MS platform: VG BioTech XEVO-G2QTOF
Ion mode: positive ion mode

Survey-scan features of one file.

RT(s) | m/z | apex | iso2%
432 | 190.955 | 1.5e2 | -
432 | 148.060 | 1.2e2 | -
433 | 147.930 | 2.0e2 | -
433 | 130.966 | 2.2e2 | -
434 | 140.994 | 1.9e2 | -
434 | 185.151 | 1.9e2 | -
434 | 112.516 | 1.4e2 | -
434 | 91.505 | 1.8e2 | -
434 | 195.993 | 1.4e2 | -
434 | 169.977 | 3.0e2 | -
434 | 130.008 | 1.9e2 | -
434 | 185.155 | 1.9e2 | -
434 | 211.167 | 1.7e2 | -
434 | 190.958 | 2.0e2 | -
434 | 253.217 | 2.0e2 | -
434 | 140.999 | 1.5e2 | -
435 | 171.149 | 1.5e2 | -
435 | 251.201 | 1.4e2 | -
435 | 113.016 | 2.2e2 | -
435 | 467.250 | 1.6e2 | -
435 | 115.964 | 1.2e2 | -
435 | 158.004 | 3.7e2 | -
435 | 186.980 | 2.6e2 | -
436 | 149.932 | 2.3e2 | -
436 | 89.506 | 1.6e2 | -
436 | 199.167 | 2.3e2 | -
436 | 154.989 | 1.8e2 | -
436 | 197.153 | 1.6e2 | -
436 | 467.231 | 1.5e2 | -
436 | 213.184 | 1.3e2 | -
436 | 171.991 | 1.8e2 | -
436 | 295.230 | 1.3e2 | -
436 | 142.989 | 1.3e2 | -
436 | 171.139 | 1.6e2 | -
436 | 167.143 | 1.6e2 | -
437 | 113.017 | 2.1e2 | -
437 | 109.101 | 1.2e2 | -
438 | 130.008 | 2.4e2 | -
438 | 293.213 | 1.4e2 | -
438 | 139.985 | 4.0e2 | -
